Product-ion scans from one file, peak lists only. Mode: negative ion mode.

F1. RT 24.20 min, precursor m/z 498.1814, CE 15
498.1795   100.0,
453.1819   11.3,
418.2133   2.3,
332.9140   0.5,
125.8730   4.5

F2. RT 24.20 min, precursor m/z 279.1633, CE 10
279.6144   3.4,
279.1622   100.0,
279.0546   7.4,
278.9156   1.6

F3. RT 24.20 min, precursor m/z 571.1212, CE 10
571.1202   26.0,
503.1326   7.0,
436.1490   16.1,
435.1455   100.0,
367.1581   3.3

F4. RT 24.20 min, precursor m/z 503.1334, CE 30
459.0699   2.1,
458.1287   6.5,
457.1344   3.3,
456.1316   4.2,
435.1453   6.3,
409.1461   2.7,
368.1610   16.9,
367.1577   100.0,
222.8494   3.0,
220.8523   4.4

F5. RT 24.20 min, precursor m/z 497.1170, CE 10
497.1161   100.0,
428.1173   0.6

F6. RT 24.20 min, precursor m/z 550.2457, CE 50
550.2450   19.2,
453.2310   4.6,
430.2955   3.2,
118.9409   9.3,
96.9589   100.0,
74.0236   4.0

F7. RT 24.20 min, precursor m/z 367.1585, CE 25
367.1582   100.0,
96.9593   10.2

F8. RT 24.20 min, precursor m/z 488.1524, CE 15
488.1506   100.0,
284.9320   0.5

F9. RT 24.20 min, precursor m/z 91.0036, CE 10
91.0298   3.2,
91.0130   6.5,
90.9711   2.2,
90.9331   2.8,
90.9039   2.6,
90.0347   1.4,
90.0096   100.0

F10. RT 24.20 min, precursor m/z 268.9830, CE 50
172.8854   4.1,
159.0443   3.1,
126.9043   100.0,
118.9919   6.3,
68.9951   64.8

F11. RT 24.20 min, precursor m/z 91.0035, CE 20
65.0027   100.0

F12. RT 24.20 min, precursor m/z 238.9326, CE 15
194.9056   2.6,
170.9441   2.7,
112.9855   9.4,
102.9567   100.0

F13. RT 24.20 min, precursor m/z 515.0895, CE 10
515.0889   100.0,
453.0994   6.8,
425.0943   4.1,
378.9183   2.0,
368.1615   6.3,
367.1580   32.4,
312.9728   1.8,
268.9822   2.1,
242.9427   1.8,
198.8842   0.7

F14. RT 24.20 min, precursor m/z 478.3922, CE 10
478.3905   100.0,
410.8589   8.3,
409.7901   2.3,
342.8927   3.7,
342.8728   10.4,
342.8533   3.3,
274.8857   2.7

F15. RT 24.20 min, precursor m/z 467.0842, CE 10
467.0837   100.0,
453.0979   0.8,
400.0855   0.7,
294.9816   3.0,
180.8898   3.5

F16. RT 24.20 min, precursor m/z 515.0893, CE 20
515.0888   7.0,
454.1017   2.8,
453.0993   18.5,
425.0934   8.1,
368.1608   18.7,
367.1576   100.0,
242.9422   2.9

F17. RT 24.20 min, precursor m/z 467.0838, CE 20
467.0832   79.9,
453.0932   3.4,
451.0960   5.8,
424.1679   2.1,
422.1712   5.7,
400.0832   7.0,
388.1286   2.1,
387.1260   7.0,
368.1612   5.2,
294.9814   2.5,
230.9852   3.1,
196.8839   2.2,
181.8895   7.8,
180.8894   100.0,
164.8940   3.1,
116.9274   8.6

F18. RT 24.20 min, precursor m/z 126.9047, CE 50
126.9046   100.0

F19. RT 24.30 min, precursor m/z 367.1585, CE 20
367.1581   100.0,
96.9593   2.2

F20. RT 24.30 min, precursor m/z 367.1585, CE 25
367.1582   100.0,
96.9593   10.0

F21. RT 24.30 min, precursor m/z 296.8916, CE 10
238.8359   4.1,
229.0388   5.1,
228.9029   85.6,
170.9441   14.1,
160.9153   13.5,
102.9566   40.8,
92.9279   100.0

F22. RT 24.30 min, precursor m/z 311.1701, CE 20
311.1689   100.0,
174.9560   2.3,
116.9283   0.6

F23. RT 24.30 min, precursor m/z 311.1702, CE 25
311.1689   100.0,
183.0120   0.6,
174.9560   2.0,
116.9283   0.7

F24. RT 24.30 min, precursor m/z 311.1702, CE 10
311.1689   100.0,
242.9437   1.0,
174.9560   1.5

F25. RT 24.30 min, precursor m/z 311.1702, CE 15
311.1689   100.0,
174.9561   2.3

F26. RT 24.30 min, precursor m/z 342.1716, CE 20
342.1709   100.0,
206.8974   1.3

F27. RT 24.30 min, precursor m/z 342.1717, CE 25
342.1709   100.0,
206.8975   1.6

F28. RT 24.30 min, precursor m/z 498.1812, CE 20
498.1795   100.0,
454.1855   1.4,
453.1818   65.4,
450.2027   1.3,
418.2129   16.8,
125.8730   23.2

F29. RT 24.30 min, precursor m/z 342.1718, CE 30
342.1710   100.0,
206.8975   1.4

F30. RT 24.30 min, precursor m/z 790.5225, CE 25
790.5204   2.8,
745.5214   10.5,
710.5528   3.5,
450.2029   8.7,
418.2129   100.0

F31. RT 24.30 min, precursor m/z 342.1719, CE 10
342.1712   100.0,
274.8854   1.3

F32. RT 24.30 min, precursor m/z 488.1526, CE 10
488.1508   100.0

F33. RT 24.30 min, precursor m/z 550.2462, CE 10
550.2454   100.0,
312.9724   0.6

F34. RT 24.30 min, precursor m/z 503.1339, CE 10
503.1332   55.5,
458.1290   6.5,
457.1346   3.0,
456.1318   5.8,
436.1489   17.1,
435.1456   100.0,
368.1612   3.2,
367.1581   21.5

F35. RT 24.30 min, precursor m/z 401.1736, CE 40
401.1721   12.2,
196.8693   5.2,
194.0823   100.0,
129.9756   2.0,
61.9882   4.5

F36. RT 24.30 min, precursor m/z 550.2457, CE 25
550.2449   100.0,
425.1165   0.7,
268.9820   0.9

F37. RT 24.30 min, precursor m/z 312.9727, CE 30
297.1358   23.9,
295.2277   17.0,
280.1242   2.8,
269.2480   9.6,
268.9825   94.0,
251.2373   19.2,
178.0501   30.7,
174.9553   10.1,
146.9604   3.6,
143.9005   3.3,
136.8936   13.2,
134.0459   3.8,
132.9429   3.3,
126.9039   29.0,
118.9917   92.0,
116.9275   17.9,
112.9847   52.1,
100.9323   4.7,
93.0004   2.9,
91.0212   32.7,
79.9562   25.3,
68.9949   100.0

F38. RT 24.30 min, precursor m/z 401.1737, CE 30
401.1721   100.0,
264.8570   3.1,
197.8895   1.9,
196.8691   5.8,
194.0822   66.2,
153.8999   2.0,
129.9758   6.2,
112.9854   3.0,
61.9883   4.7

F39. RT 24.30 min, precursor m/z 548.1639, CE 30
512.1854   11.1,
219.8456   100.0

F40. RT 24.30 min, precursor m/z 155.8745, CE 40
155.8739   2.8,
57.9755   100.0

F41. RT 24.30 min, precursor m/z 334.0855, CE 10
334.2067   0.6,
334.0851   100.0,
333.2624   1.8,
333.2072   2.1,
333.1710   1.7,
333.1368   2.5

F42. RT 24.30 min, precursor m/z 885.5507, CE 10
885.5492   100.0

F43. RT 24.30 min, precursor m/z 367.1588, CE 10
367.1584   100.0

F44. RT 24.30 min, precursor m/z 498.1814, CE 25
498.1795   28.5,
454.1847   3.0,
453.1819   100.0,
450.2031   2.1,
418.2130   26.4,
125.8731   30.3

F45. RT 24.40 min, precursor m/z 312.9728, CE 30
298.1401   12.0,
297.1367   52.9,
296.1291   8.5,
295.2273   5.9,
269.1208   4.3,
268.9826   46.7,
251.2374   4.7,
233.1178   51.9,
233.0183   10.7,
178.0501   10.3,
132.8734   3.2,
126.9040   8.4,
118.9918   100.0,
116.9276   23.3,
112.9848   18.6,
100.9328   8.2,
99.9249   3.1,
93.0002   3.1,
91.0213   23.9,
82.9603   2.4,
79.9564   7.8,
68.9950   38.2

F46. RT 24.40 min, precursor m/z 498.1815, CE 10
498.1797   100.0,
453.1824   1.7

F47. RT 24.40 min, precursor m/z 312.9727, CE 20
297.1365   6.7,
269.9859   4.0,
268.9826   100.0,
118.9918   11.1,
112.9848   8.2,
91.0213   6.3,
68.9949   5.0

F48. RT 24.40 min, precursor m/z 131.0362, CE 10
131.0610   2.6,
131.0361   100.0,
130.9926   2.7,
130.0284   6.2

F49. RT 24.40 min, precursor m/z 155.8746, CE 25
155.8739   49.7,
99.9255   2.3,
85.0042   3.8,
57.9755   100.0

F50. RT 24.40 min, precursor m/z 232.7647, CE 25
232.7641   7.3,
134.8653   100.0,
132.8678   71.5,
129.9364   2.9

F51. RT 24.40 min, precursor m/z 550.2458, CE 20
550.2449   100.0,
425.1164   0.8,
268.9819   1.0

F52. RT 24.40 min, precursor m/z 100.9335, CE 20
100.9333   100.0,
83.9307   1.6

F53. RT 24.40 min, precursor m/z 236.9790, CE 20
236.9788   100.0,
200.1184   0.5,
178.0503   2.2,
170.9869   5.2,
156.0558   0.5,
145.9302   5.8,
116.9279   1.1,
105.0450   0.8,
101.9403   5.5

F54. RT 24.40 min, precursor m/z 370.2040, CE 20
370.2026   100.0,
312.7664   1.3,
312.1724   6.8,
311.1692   4.6,
256.8241   0.6,
254.8278   2.5,
233.9341   0.6,
228.8538   0.5,
220.0978   0.9,
203.9552   9.9,
202.9517   9.6,
174.9557   1.2,
166.9238   2.2,
166.8353   2.5

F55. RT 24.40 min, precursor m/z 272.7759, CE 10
272.7756   100.0,
238.0773   1.9,
204.9657   0.5,
204.9025   0.7,
126.9043   1.2,
112.9848   1.9

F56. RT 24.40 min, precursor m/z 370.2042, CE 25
370.2026   100.0,
312.1723   9.0,
311.1686   6.0,
310.1771   1.3,
301.8096   1.0,
254.8281   1.1,
220.0980   8.2,
203.9552   7.2,
202.9517   7.0,
194.0820   1.0,
184.8635   0.7,
174.9556   1.6,
166.9238   2.2,
166.8354   2.2,
165.9468   0.5,
165.8370   1.5,
120.9238   0.5,
116.9279   0.8

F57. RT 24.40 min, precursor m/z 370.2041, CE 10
370.2025   100.0,
312.7872   0.5,
312.1725   0.9,
302.9030   2.0,
302.8093   1.2,
234.9108   0.7,
203.9553   8.9,
202.9518   9.4,
166.8351   0.6

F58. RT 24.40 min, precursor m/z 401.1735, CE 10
401.1720   100.0,
333.9382   1.1,
332.8442   5.2,
265.9511   2.9,
264.8566   3.1,
248.9601   1.0,
197.9624   1.2,
197.8896   2.6,
196.9216   0.8,
146.9655   0.8,
129.9756   5.8,
112.9851   0.9

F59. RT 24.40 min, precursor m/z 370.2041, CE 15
370.2025   100.0,
312.1720   3.0,
311.1686   1.3,
234.9118   1.1,
233.9332   0.8,
204.9562   0.9,
203.9550   9.2,
202.9517   9.4,
185.9873   1.2,
184.9841   1.1,
166.9238   0.9,
166.8356   1.1

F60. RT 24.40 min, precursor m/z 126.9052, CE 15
126.9049   100.0,
82.9443   1.2

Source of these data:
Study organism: Homo sapiens
Dataset: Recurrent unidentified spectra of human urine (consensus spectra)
